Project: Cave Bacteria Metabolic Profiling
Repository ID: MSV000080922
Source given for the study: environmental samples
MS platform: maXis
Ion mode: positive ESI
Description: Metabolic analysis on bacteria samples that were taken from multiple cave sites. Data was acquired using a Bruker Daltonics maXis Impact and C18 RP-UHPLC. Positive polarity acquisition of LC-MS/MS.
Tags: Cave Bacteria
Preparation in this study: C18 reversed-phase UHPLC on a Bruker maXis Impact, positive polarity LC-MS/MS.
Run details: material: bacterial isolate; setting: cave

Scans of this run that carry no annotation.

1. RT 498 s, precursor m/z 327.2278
93.067 17
117.967 14
135.079 13
135.116 29
141.065 12
150.098 14
157.097 12
163.150 15
175.097 11
185.075 14
206.169 14
214.136 12
215.886 19
229.158 11
239.229 16
266.120 11
270.281 13
285.224 12
285.268 12
325.212 20
325.271 30
327.230 100

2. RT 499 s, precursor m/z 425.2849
97.104 10
149.099 10
153.092 11
164.925 9
169.087 11
170.974 10
175.034 9
180.993 10
184.883 9
199.022 11
211.113 10
211.211 8
229.158 8
233.029 9
256.100 9
263.085 9
271.177 13
325.354 8
335.948 9
343.215 10
380.206 11
425.284 100

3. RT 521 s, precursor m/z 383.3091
80.064 26
95.014 21
128.118 22
132.099 36
146.920 37
164.109 37
197.125 27
214.253 59
214.785 21
219.224 21
267.020 22
267.098 21
271.102 23
283.209 24
303.310 34
319.213 30
321.306 23
325.347 26
327.235 39
339.260 21
342.221 21
383.311 100

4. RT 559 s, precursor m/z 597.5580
99.064 25
110.120 14
113.076 13
184.885 16
246.999 13
295.281 21
311.107 13
311.299 21
328.088 14
340.345 15
345.277 14
346.279 25
349.247 13
361.250 14
386.240 14
423.298 15
498.340 13
579.542 15
580.543 15
581.518 20
595.526 13
597.559 100

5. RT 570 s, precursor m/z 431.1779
80.952 5
114.095 4
127.094 4
147.116 4
153.106 5
196.973 3
197.003 4
198.988 4
202.073 4
215.000 4
232.989 4
251.051 5
293.123 4
329.166 4
333.177 4
374.110 4
389.129 4
415.146 9
416.152 5
416.233 4
429.312 5
431.178 100

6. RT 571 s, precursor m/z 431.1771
81.072 5
110.055 5
133.104 5
135.017 5
140.110 6
179.001 7
184.891 6
212.076 4
217.139 5
221.176 5
228.199 5
245.200 5
245.950 4
257.275 4
267.102 4
280.873 5
290.142 5
293.200 4
336.101 4
415.147 12
416.151 12
431.177 100

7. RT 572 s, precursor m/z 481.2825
135.139 10
145.104 14
163.077 11
175.149 12
177.162 13
184.881 15
198.067 10
203.180 11
211.144 12
218.010 11
223.102 10
227.146 10
251.036 11
265.149 10
339.264 10
391.702 10
396.864 15
397.241 12
441.359 10
451.856 15
479.290 10
481.282 100

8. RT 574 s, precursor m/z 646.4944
131.105 5
140.871 5
184.886 5
200.863 5
233.074 5
265.858 5
273.073 5
277.210 5
284.812 5
285.810 5
286.797 5
310.197 4
321.237 6
343.222 5
427.152 6
507.366 7
535.495 6
550.517 4
562.380 6
589.338 5
644.583 4
646.495 100

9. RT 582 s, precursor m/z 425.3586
96.077 2
111.079 2
121.059 2
136.125 2
137.891 2
165.017 2
183.071 2
184.892 2
191.028 2
207.148 2
212.197 2
213.133 2
214.112 2
264.861 2
267.146 1
284.821 2
320.140 2
367.349 2
393.671 2
423.082 2
423.236 2
425.358 100

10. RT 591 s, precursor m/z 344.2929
81.074 10
87.048 15
100.013 10
135.084 10
140.139 11
162.907 10
174.054 12
177.004 12
189.039 11
215.174 12
217.098 9
226.943 11
229.167 11
241.142 16
297.228 9
301.082 10
301.146 9
305.165 9
314.271 8
328.270 9
329.271 10
344.295 100

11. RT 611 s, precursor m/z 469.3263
79.060 26
111.117 20
133.070 19
157.093 14
163.131 22
177.075 19
206.120 16
282.194 14
284.811 15
337.166 14
350.962 17
353.222 19
365.882 19
379.307 14
380.380 14
401.077 15
409.147 20
429.180 14
464.365 20
466.535 15
467.423 21
469.323 100

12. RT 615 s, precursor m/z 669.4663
98.106 12
168.042 13
184.897 15
190.903 12
191.909 13
233.124 13
243.029 15
249.137 13
284.822 16
290.817 13
423.185 13
441.138 12
455.201 13
481.251 14
536.523 14
539.363 13
573.482 13
575.504 12
622.039 22
661.482 16
667.406 38
669.468 100

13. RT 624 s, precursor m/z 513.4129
148.055 12
176.066 31
178.053 13
203.052 12
205.074 14
236.003 12
240.174 11
256.262 28
257.263 12
281.253 13
283.257 18
313.169 12
325.204 11
327.229 20
336.800 16
339.784 11
343.226 28
343.897 13
383.223 12
443.165 13
511.515 11
513.409 100

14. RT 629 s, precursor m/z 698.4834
115.074 10
118.053 11
139.145 10
158.964 10
173.152 15
181.946 10
187.054 10
199.960 10
214.165 10
225.114 9
266.173 12
283.116 11
303.103 9
312.294 12
316.870 10
329.227 10
363.166 9
365.126 10
474.147 11
486.366 10
619.518 10
698.480 100

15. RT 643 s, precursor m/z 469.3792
82.945 12
104.971 9
133.991 13
170.961 10
176.066 12
177.063 10
208.117 12
218.945 11
227.135 9
287.175 43
288.165 10
288.196 10
301.148 11
317.068 10
327.216 11
409.095 10
414.269 11
426.294 9
431.398 11
467.209 16
467.411 10
469.379 100

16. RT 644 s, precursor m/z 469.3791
82.957 9
104.969 13
135.042 9
165.104 7
174.984 6
190.976 6
191.105 6
201.140 9
237.045 7
259.109 7
260.034 7
287.174 23
288.176 11
297.144 7
298.041 8
301.089 7
318.862 6
343.230 8
376.309 7
407.340 6
413.287 6
469.383 100

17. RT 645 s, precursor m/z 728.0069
95.090 22
159.024 14
159.998 17
177.118 14
190.017 17
190.903 24
233.181 15
268.806 14
303.228 15
314.289 15
357.190 17
365.138 16
397.875 15
401.269 16
408.026 15
661.457 16
671.464 18
673.840 15
685.104 14
685.424 36
721.714 15
728.012 100

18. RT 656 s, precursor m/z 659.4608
115.963 9
149.094 7
165.099 9
175.100 6
190.899 11
192.024 6
215.190 7
250.104 7
260.948 7
272.055 7
287.154 6
291.244 6
292.218 8
323.271 7
354.984 6
373.219 6
419.261 15
435.101 6
483.337 7
589.421 6
657.531 8
659.460 100

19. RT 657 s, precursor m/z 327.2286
95.088 11
115.967 12
116.973 10
117.962 21
134.991 9
158.962 9
185.879 9
190.970 8
199.036 10
207.129 9
210.887 11
212.880 12
215.890 22
217.886 9
219.892 10
220.869 9
228.896 9
238.879 13
243.889 11
245.883 9
256.888 10
327.227 100

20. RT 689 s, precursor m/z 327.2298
69.079 15
113.915 16
126.968 16
158.963 29
176.972 20
192.872 25
201.989 19
210.887 26
212.883 21
215.890 29
217.093 18
217.883 17
222.869 15
228.889 21
230.865 20
232.855 21
238.884 17
243.884 34
253.904 20
294.203 21
325.213 37
327.229 100

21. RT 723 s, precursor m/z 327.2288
90.980 11
100.957 13
115.964 23
116.978 9
158.005 11
158.971 12
190.016 12
192.871 10
196.866 8
212.882 10
215.889 11
217.879 13
218.887 8
220.867 9
221.868 15
228.888 17
230.866 14
244.887 16
251.118 8
269.932 9
325.210 11
327.228 100

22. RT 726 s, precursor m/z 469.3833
101.073 27
174.020 12
184.883 11
189.009 10
200.037 10
217.137 15
225.075 13
233.132 11
246.110 10
249.241 11
261.096 11
301.082 10
302.215 10
334.056 12
339.186 10
345.972 10
401.245 10
405.152 13
421.265 13
422.269 10
467.540 11
469.386 100

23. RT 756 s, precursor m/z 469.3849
90.977 13
145.109 20
160.987 13
168.034 13
169.030 16
182.891 15
183.018 13
203.024 13
226.958 19
232.068 15
241.051 13
253.901 13
258.092 13
267.101 19
270.118 14
301.141 18
353.249 17
366.994 13
429.151 14
466.534 21
467.553 20
469.387 100

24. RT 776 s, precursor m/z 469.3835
90.977 17
98.956 10
100.077 12
101.069 13
112.963 17
152.019 13
158.963 10
164.010 11
168.036 10
174.989 12
175.029 12
184.986 15
189.009 10
250.180 12
301.210 12
311.992 16
315.195 11
341.169 10
428.065 10
466.532 21
467.450 16
469.386 100

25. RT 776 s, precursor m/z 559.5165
136.973 11
184.116 11
191.003 12
200.047 11
218.078 11
229.119 12
233.078 11
254.056 10
286.124 10
288.172 12
299.195 11
316.195 11
341.212 18
343.193 12
399.090 10
414.302 12
426.364 11
471.339 12
519.763 13
557.441 53
557.593 18
559.518 100

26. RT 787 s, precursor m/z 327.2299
98.961 12
100.960 10
115.962 30
116.970 10
125.956 12
145.098 10
159.990 10
192.173 13
192.872 14
194.866 19
202.869 10
210.885 15
215.887 31
217.886 22
230.863 17
238.883 14
245.041 10
261.894 14
263.892 19
325.214 16
325.324 11
327.228 100

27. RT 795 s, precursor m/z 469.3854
134.016 10
158.966 8
162.006 8
163.000 10
164.000 11
165.125 11
173.143 11
179.968 11
187.041 9
189.053 10
222.180 9
301.048 8
357.281 9
359.294 8
396.198 12
400.044 8
403.115 8
429.177 10
466.532 14
467.442 8
467.539 23
469.386 100

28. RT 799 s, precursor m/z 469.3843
90.979 13
160.995 13
184.982 12
217.008 14
231.070 11
233.072 12
234.083 12
244.939 12
257.081 12
258.888 12
265.150 15
285.134 11
289.176 12
289.250 12
297.115 11
315.201 11
367.181 12
399.217 12
422.237 13
466.533 23
467.534 16
469.387 100

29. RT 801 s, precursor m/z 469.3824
104.006 12
144.008 11
144.990 11
151.006 8
156.134 10
159.036 10
176.988 9
181.009 9
184.883 14
199.001 11
241.078 9
268.061 10
287.171 9
287.946 8
307.047 9
327.236 10
355.258 14
427.157 9
448.340 9
466.530 15
467.534 8
469.383 100

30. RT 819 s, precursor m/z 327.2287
90.978 25
115.960 15
117.961 10
126.973 16
145.963 12
150.101 10
163.002 10
186.224 11
215.888 10
217.884 18
220.872 23
222.863 14
230.867 26
230.893 17
233.902 16
235.894 20
240.883 11
243.888 10
251.899 10
253.911 12
325.210 22
327.228 100
